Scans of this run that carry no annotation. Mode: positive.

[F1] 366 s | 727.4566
strong (>30%): 290.2400 361.2350 385.2357 386.2414 390.2605 727.4631
medium (5-30%): 117.9976 143.0913 170.0518 176.2109 197.0096 295.0979 300.1238 348.3007 349.1592 362.2366 362.3005 363.2364 366.2320 376.8080 385.2850 387.2496 389.2642 391.2448 392.1558 393.2288 463.8988 553.3304

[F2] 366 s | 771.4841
strong (>30%): 771.4877
medium (5-30%): 107.0850 149.0954 156.1117 264.1967 299.1626 303.0132 319.1166 350.2423 361.2341 362.2408 363.2406 397.2049 402.2344 414.4563 417.1514 424.2785 429.2558 430.9102 433.2913 436.2420 439.1442 499.3058 544.7729 572.2344 694.3964 711.3918 744.1033

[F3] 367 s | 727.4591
strong (>30%): 361.2325 385.2361 386.2377 727.4601
medium (5-30%): 167.9742 204.0155 220.1036 245.2963 256.1268 290.2484 291.2552 312.0984 359.2217 362.2402 363.2518 369.1019 375.1873 382.9565 387.2455 388.2481 389.2685 390.2662 391.2686 393.2295 414.2863 521.7579 529.8218 585.3010

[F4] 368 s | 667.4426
strong (>30%): 239.0941 257.1073 335.1880 353.2009 371.2129 386.2336
medium (5-30%): 211.0540 211.1102 221.0802 240.0988 241.0986 245.1110 265.1227 267.1282 271.1173 275.1133 336.1965 349.2224 354.2012 359.2162 361.2314 372.2201 385.2305 387.2513 439.2353 440.2441 535.3409 667.4467

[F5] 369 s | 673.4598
strong (>30%): 337.2334 359.2179 361.2348
medium (5-30%): 149.0962 191.0674 235.1291 245.1144 338.2375 341.2079 360.2207 362.2370
weak (<5%): 116.9912 160.0478 183.1378 192.0710 193.0749 194.1231 216.1061 223.1285 257.1029 273.1418 285.1408 319.2232 331.1815 339.1855 339.2453 358.2239 385.2350

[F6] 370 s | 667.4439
strong (>30%): 239.0961 257.1055 335.1899 353.2001 371.2123
medium (5-30%): 195.0783 209.0898 211.1059 240.1009 253.1148 267.1266 268.1873 275.1160 285.1394 305.1161 336.1936 354.2057 355.2209 365.2031 370.2036 372.2088 385.2346 386.2352 387.2376 439.2285 535.3374 631.4167 665.4221

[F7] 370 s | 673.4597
strong (>30%): 359.2175 361.2346
medium (5-30%): 183.1374 191.0673 192.0671 235.1297 337.2344 338.2381 341.2065 342.2104 360.2224 362.2408 363.2487
weak (<5%): 179.0653 216.1066 232.0969 245.1113 257.1096 258.1129 291.1649 339.1776 344.2323 353.2004 357.1764 375.1757 385.2272 445.2501 671.3954

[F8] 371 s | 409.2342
strong (>30%): 409.2341
medium (5-30%): 133.9824 144.1049 149.1318 150.0007 155.0988 175.1188 188.9807 192.0740 196.2170 207.1314 223.0720 224.0511 257.1045 259.0598 265.1746 269.1106 314.0773 332.1891 352.1630 352.2788 365.1434 368.1614 368.1922 369.1766 387.1657 407.2369 407.2684

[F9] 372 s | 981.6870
strong (>30%): 239.0953 257.1056 335.1886 353.1979 535.3298 667.4420
medium (5-30%): 243.0898 251.0949 255.0871 269.1070 273.1077 275.1195 276.1161 336.1943 341.2071 351.1888 354.2009 355.2260 357.1941 359.2149 371.2127 372.2183 439.2389 440.2390 536.3354 631.4266 668.4440 673.4616

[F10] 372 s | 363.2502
strong (>30%): 363.2513
medium (5-30%): 361.2363
weak (<5%): 232.1422 234.1602 235.1310 273.1462 274.1901 275.1980 315.1933 335.1877 361.1567

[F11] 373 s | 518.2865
strong (>30%): 486.2629 518.2867
medium (5-30%): 105.0731 133.0947 169.0515 176.1079 202.0813 211.1466 225.1458 276.1545 280.1698 282.1382 300.1264 303.2295 314.1566 316.1609 317.1820 327.2383 375.1911 384.2288 403.2207 426.2432 440.2575 441.2991 442.4998 500.2626 500.2950 515.3269

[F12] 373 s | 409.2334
strong (>30%): 409.2345
medium (5-30%): 279.2270 335.1878 407.2736
weak (<5%): 125.0171 129.9608 130.0743 171.1124 195.1118 203.1125 222.1368 231.1763 239.0950 241.1866 247.1732 254.1621 255.0672 265.1747 267.0659 269.2283 276.1562 297.2450 329.1740 347.6585 354.2054 368.1542 369.1808 372.1172

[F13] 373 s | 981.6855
strong (>30%): 239.0943 257.1064 335.1882 353.1996 667.4421 668.4507
medium (5-30%): 240.1001 245.1077 255.0919 258.1094 275.1128 297.0974 336.1931 338.1795 341.2070 351.1846 354.2025 359.2202 371.2088 372.2153 439.2373 440.2395 535.3295 536.3369 537.3367 631.4166 669.4536 673.4645

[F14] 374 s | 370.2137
strong (>30%): 116.0701 370.2143
medium (5-30%): 109.1005 121.1012 129.0662 133.0511 135.1229 155.1064 157.0832 167.0829 201.1629 204.8294 215.1039 216.9146 219.1720 220.9342 221.1295 225.0742 236.1626 253.1320 256.1300 274.1557 286.2079 303.1173 312.0669 328.2004 329.1783 353.1987

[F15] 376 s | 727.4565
strong (>30%): 363.2506 364.2547 385.2358 727.4553
medium (5-30%): 181.0173 220.1066 241.0600 249.0166 274.1359 287.1525 289.9847 290.1202 325.1823 361.2311 363.2093 365.2249 386.2372 387.2360 393.1893 434.2873 434.3281 441.3411 529.8265 542.3466 584.3962 599.2739 610.1003 724.4680

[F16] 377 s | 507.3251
strong (>30%): 507.3285
medium (5-30%): 105.0721 131.0544 145.0263 155.0741 157.1086 165.0286 200.0973 207.1000 229.0519 229.0790 243.1192 253.0571 264.0942 273.1054 295.0803 334.1546 335.1878 337.1592 337.2213 338.2341 349.1432 367.6694 422.2173 459.2639 501.8352 505.2920 505.4307

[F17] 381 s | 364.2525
strong (>30%): 364.2531
medium (5-30%): 111.0443 121.0589 133.0578 145.0981 159.1175 177.1234 191.1427 193.0583 203.1492 203.1776 211.0655 211.1464 215.1426 217.1577 241.1586 252.1163 265.1443 268.1873 287.2861 302.2202 321.2675 323.1287 323.3255 325.1711 360.2387 362.2531 362.6869

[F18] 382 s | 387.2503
strong (>30%): 387.2498
medium (5-30%): 179.0674 385.2337
weak (<5%): 127.9920 131.0840 137.1454 151.1167 152.0626 157.1030 175.1477 180.0865 199.0737 217.0785 218.1296 229.0778 232.1788 234.1237 243.0818 256.1457 261.2224 289.1486 293.1448 307.2300 313.0130 347.2131 369.1860 384.2283 385.2890

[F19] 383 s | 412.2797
strong (>30%): 207.0990 337.2351
medium (5-30%): 109.1066 123.0798 133.1060 169.9947 175.1108 194.1260 208.1004 209.1413 213.1815 221.1914 237.0214 245.0717 269.1660 271.1754 272.1673 286.1706 287.1748 296.1272 335.1947 353.1891 354.3213 365.3145 395.2635 397.1928 409.2458 409.2942

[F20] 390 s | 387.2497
strong (>30%): 387.2501
medium (5-30%): 157.0992 175.1453 180.0706 195.1842 197.1382 205.8618 243.0821 245.1624 245.2247 261.1391 271.1619 286.2316 291.1687 301.2112 309.2361 318.0938 319.2338 324.3323 328.2329 329.0627 332.1641 343.1313 370.2654 384.7073 385.2312 385.2851 385.3869

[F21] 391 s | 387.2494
strong (>30%): 387.2498
medium (5-30%): 107.0830 129.9903 170.1037 172.9527 179.0145 195.1841 212.2006 219.0890 219.1744 225.1249 227.0791 229.0538 254.1144 257.1534 259.1679 260.2296 282.0078 288.8164 308.2532 319.2306 324.9955 345.2061 346.2423 384.2093 385.1929 385.2332 385.2915

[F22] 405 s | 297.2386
strong (>30%): 297.2397
medium (5-30%): 109.0962 119.0874 125.0905 133.1014 147.1153 149.1341 161.0160 167.1367 168.1495 174.0037 176.1605 180.1078 194.0982 223.0986 223.1997 234.2485 237.1604 237.2156 239.0922 249.1953 257.2489 258.2746 259.2510 273.0854 280.2456 281.2536 283.7482

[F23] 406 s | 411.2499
strong (>30%): 411.2489
weak (<5%): 147.0801 161.0942 166.0397 176.1419 191.1068 245.0590 272.1749 273.1575 282.1461 282.2313 283.1247 287.1542 311.1352 311.2299 329.1559 331.2100 343.2190 345.2393 352.3008 354.0699 369.2771 371.1561 381.2867 391.3122 392.8491 394.2705 409.2356

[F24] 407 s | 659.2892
strong (>30%): 659.2885
medium (5-30%): 115.0413 139.1147 165.1255 218.1293 297.2401 311.1106 315.1996 319.2334 321.2407 345.2411 363.2590 383.2712 387.2520 390.2814 391.2335 404.2761 435.2137 475.2038 476.8515 493.3990 537.2823 538.2943 565.2801 576.0533 583.2937 631.2505 631.3035

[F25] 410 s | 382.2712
strong (>30%): 382.2715
medium (5-30%): 78.0871 107.9682 136.1139 143.1412 146.9595 153.0261 153.1320 163.1483 167.0852 173.1306 179.1075 205.1599 233.1167 246.1851 253.1253 253.1490 255.1496 271.1531 277.1556 279.1599 289.1693 295.0628 296.2606 309.2075 312.2175 366.2164 380.2481

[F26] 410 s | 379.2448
strong (>30%): 309.2046 377.2293
medium (5-30%): 279.1559 310.2073
weak (<5%): 133.1060 155.1111 159.0747 177.1631 197.1239 205.1532 217.2749 223.1224 223.1675 236.1072 248.1611 254.1459 255.1590 261.1451 269.1528 271.1586 275.1975 280.1689 283.2053 301.3315 303.9664 311.2146 347.2500 377.3119

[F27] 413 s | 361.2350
strong (>30%): 361.2336
medium (5-30%): 134.9795 137.0592 149.1197 156.8861 177.1315 185.1319 191.0659 192.1127 193.0834 197.1997 209.1185 215.1156 263.1982 276.1166 278.1841 279.2440 280.1660 282.2185 283.2124 286.3164 321.2398 322.2492 328.2617 329.1421 329.2793 344.2160 359.2209

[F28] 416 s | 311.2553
strong (>30%): 309.2030 311.2563
weak (<5%): 94.1318 136.9940 144.1002 147.1141 152.9745 153.0238 154.1856 155.1063 163.9922 179.0970 221.1488 238.1916 245.0563 250.2460 254.1049 264.0771 267.2269 272.2935 280.9059 285.8880 291.2263 300.0135 302.2827 305.3111 309.1307 309.2789

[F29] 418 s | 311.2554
strong (>30%): 311.2561
medium (5-30%): 309.2034
weak (<5%): 143.1270 150.1348 156.1540 167.1439 169.8105 178.1686 183.0741 186.0672 187.8578 191.1951 221.1516 230.0820 233.1533 256.1361 261.0742 271.1681 273.2532 283.9730 296.6754 307.1010 309.0187 309.1387

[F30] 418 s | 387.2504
strong (>30%): 387.2480
medium (5-30%): 103.0398 121.0305 133.1015 147.9456 151.1167 157.1005 162.1089 167.0879 173.1307 179.0686 189.0819 211.0915 219.0979 223.1106 237.1452 251.0962 271.1386 291.2669 309.2048 310.2059 311.2543 314.1478 316.2007 329.0912 371.1884 385.2024 385.2731

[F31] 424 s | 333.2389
strong (>30%): 333.2383
medium (5-30%): 113.1367 116.0598 129.0751 131.0863 151.1461 157.1080 171.1123 177.1659 185.0533 187.1167 201.8606 206.2044 207.1028 251.0715 251.1377 265.9595 279.2039 281.6970 285.1178 287.2372 289.1479 291.1645 309.1658 331.1977 331.2628 331.3046

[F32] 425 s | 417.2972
strong (>30%): 417.2970
medium (5-30%): 109.0984 124.0355 133.9847 134.9540 135.1159 136.1265 241.1588 259.1696 262.1885 275.2705 279.0577 281.1195 287.1918 306.0975 333.2420 334.0927 335.1740 349.1845 354.2840 356.2309 397.3121 397.4271 398.3077 400.3328 415.2144 415.2487 415.2736

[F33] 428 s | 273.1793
strong (>30%): 273.1821
medium (5-30%): 97.1015 109.1004 110.1051 133.1038 147.1165 159.1151 188.1526 194.1974 199.1440 207.1716 218.9712 227.1841 229.2232 230.2168 231.2148 270.1859 271.0911 271.1203
weak (<5%): 271.2045

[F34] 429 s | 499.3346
strong (>30%): 273.1800 499.3307
medium (5-30%): 185.1319 199.1187 203.2514 266.7033 267.1653 269.1923 274.1838 285.1725 314.2058 362.2942 363.2975 371.3039 380.3116 421.2700 439.2772 455.3185 481.2911 497.2960
weak (<5%): 121.0656 159.1100 213.0131 229.2116 371.7999 381.8121 460.1044 496.4948

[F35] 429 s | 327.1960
strong (>30%): 327.1965
medium (5-30%): 119.0897 131.0853 171.1195 265.1993 267.1637 285.1729 286.3086 307.2452
weak (<5%): 103.0520 123.1151 143.0844 155.0864 169.1008 173.1308 175.1557 176.1369 184.1313 185.1327 195.1090 199.1159 199.1552 201.1233 202.1322 213.1671 218.1649 237.1943 241.1958

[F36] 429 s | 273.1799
strong (>30%): 273.1792
medium (5-30%): 194.1973 230.2194
weak (<5%): 60.0395 97.1017 110.1214 115.0553 117.0762 122.1079 123.1195 125.1239 155.1533 160.1308 175.1477 179.1422 193.1996 194.2286 197.0961 209.2190 210.1473 222.0002 228.1840 229.2152 254.1968 255.2118 271.0725 271.1255 271.3156

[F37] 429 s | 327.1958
strong (>30%): 327.1947
medium (5-30%): 119.0831 123.0819 132.0862 144.0905 145.1039 147.1189 155.0913 156.0992 163.1095 169.0048 173.1322 175.1424 201.1232 203.1095 213.1641 241.1675 241.1935 250.9926 252.2396 267.1652 267.2300 269.2283 278.2303 283.2074 285.1727 286.3082 289.1410

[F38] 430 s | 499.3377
strong (>30%): 273.1804
medium (5-30%): 267.1678 274.1843 286.1736 371.3075 371.7936 421.2667 439.2738 499.3388
weak (<5%): 127.0571 145.0986 149.0619 159.1175 196.8782 229.2122 248.1865 257.1986 270.1596 285.1772 358.2206 362.2878 362.7892 371.4569 373.2927 380.3055 414.1036 481.3826 496.3879

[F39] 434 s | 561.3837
strong (>30%): 561.3862
medium (5-30%): 105.0720 137.0964 223.1314 226.9497 239.1538 264.2322 267.1128 270.1955 273.1150 287.9678 295.0287 311.2583 314.1231 332.2869 389.1345 392.1595 398.1095 405.2935 413.2333 416.2123 426.6511 513.1555 513.3314 526.3362 543.3845 559.1738 559.3407

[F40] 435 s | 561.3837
strong (>30%): 561.3864
medium (5-30%): 135.1205 139.9542 181.0948 182.1516 213.1293 214.9199 219.1302 221.8609 226.9501 240.8837 243.2029 267.1292 285.1246 311.1567 322.9142 355.2773 361.2453 362.2535 429.2493 484.3260 489.2661 524.3665 525.3461 542.4109
weak (<5%): 337.9452 383.1744 476.9391

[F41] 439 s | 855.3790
strong (>30%): 439.1862 441.1841
medium (5-30%): 125.0197 177.1636 315.1737 337.1528 338.2094 440.1889 440.3069 442.1891
weak (<5%): 121.1031 127.0280 129.0548 131.0476 133.0854 152.9893 189.1039 209.8702 243.0974 334.2200 346.1238 438.1938 439.4158 439.9120 441.3115 514.2294 646.1699 772.5024

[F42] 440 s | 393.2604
strong (>30%): 391.2797 393.2612
medium (5-30%): 93.0325 109.0401 111.1178 135.0743 135.1182 149.0249 150.0325 159.0649 191.1291 210.1471 217.1637 219.1214 231.1732 259.1006 267.1623 269.1694 303.0686 303.2523 308.1518 315.1506 331.1801 333.2350 334.2382 356.7006 374.2933 390.3285

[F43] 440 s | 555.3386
strong (>30%): 555.3402
weak (<5%): 122.0624 165.0771 179.0784 186.0850 197.0654 219.1332 223.1345 252.1443 253.1192 253.1509 286.3223 300.1180 305.1859 321.2248 361.0326 373.2113 396.2223 397.2208 398.2369 419.2578 420.2588 451.2929 467.1753 478.2831 528.4893 551.3442 552.7640

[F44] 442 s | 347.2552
strong (>30%): 347.2535
medium (5-30%): 123.1194 128.0595 143.0817 149.1341 159.1174 161.0968 168.1107 192.0380 207.1485 211.1059 215.1007 227.8743 229.0806 229.1984 255.2067 267.1550 274.1124 281.1840 283.1014 309.1445 310.2408 327.1839 327.2415 330.2655 345.0912 345.1571 345.2399

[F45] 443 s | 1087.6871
strong (>30%): 555.3386 556.3384
medium (5-30%): 557.3417 690.6666
weak (<5%): 116.9900 200.9453 205.1539 226.9485 250.0505 347.2537 365.9041 391.2455 391.2927 393.1374 426.0756 483.1787 515.9680 554.3134 555.4620 559.5080 580.3176 705.6274 723.1174 728.4954 733.0255 757.3262 1014.5506 1067.4589

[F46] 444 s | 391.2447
strong (>30%): 391.2469
medium (5-30%): 262.1769 389.2614
weak (<5%): 149.0928 163.1444 179.0729 184.1203 208.0862 218.1236 227.0939 260.9490 285.1681 291.1105 303.1827 311.2523 321.1568 333.2381 340.1658 384.6911 388.3029 389.1148

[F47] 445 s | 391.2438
strong (>30%): 391.2465
medium (5-30%): 389.2641
weak (<5%): 107.0829 117.0740 118.0429 149.0248 149.0977 153.9928 228.1479 238.1177 245.1028 256.1169 257.1149 262.1804 280.2623 289.9436 295.0459 311.2556 323.1935 329.9799 333.2381 355.2584 368.2264 372.2359 383.1586 388.3269 389.1070 389.3426

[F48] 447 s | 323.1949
strong (>30%): 323.1951
medium (5-30%): 107.0912 123.0842 147.0634 151.1534 161.1348 165.1333 169.1627 173.1281 177.0575 177.1022 183.0929 184.9883 191.0052 193.1180 253.1127 257.1851 265.2296 273.1874 275.2109 275.2340 276.1970 283.1317 307.2631 321.1712 321.2011 321.2420
weak (<5%): 163.1165

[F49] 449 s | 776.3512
strong (>30%): 273.1780 317.1801 644.2725 774.3489 776.3453
medium (5-30%): 151.0777 159.0072 230.0832 274.1836 283.1403 318.1855 335.1876 361.1915 385.1679 425.2139 450.3042 451.2973 500.1132 518.1454 545.2314 545.3846 572.2420 575.2426 642.2709 772.4388 773.4482 773.5604 774.5667

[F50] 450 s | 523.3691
strong (>30%): 273.1791 523.3685
medium (5-30%): 274.1832
weak (<5%): 215.1477 220.0268 229.9762 245.0563 247.1294 263.2821 269.2021 272.1228 273.0730 282.0680 285.1818 293.2132 295.1540 304.2305 313.1294 359.1406 379.2033 455.1572 479.3971 481.3315 481.3760 484.3488 486.3694 498.5058 521.3251

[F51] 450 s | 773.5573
strong (>30%): 273.1799 773.5593
medium (5-30%): 234.1361 274.1814 283.0784 314.2080 317.1787 335.1959 361.1272 389.1230 401.1575 404.2808 423.2708 427.2108 445.2153 483.7701 492.3188 506.1723 547.7921 572.2320 574.2394 642.2755 644.2681 739.3769 742.3326 754.4653 771.2530 771.4902

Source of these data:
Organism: Cyanobacteria
Mass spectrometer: maXis
Preparation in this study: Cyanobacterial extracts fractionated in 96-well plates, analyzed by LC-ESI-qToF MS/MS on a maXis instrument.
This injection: method: LC-ESI-qToF MS/MS, maXis
Data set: Cyanobacteria
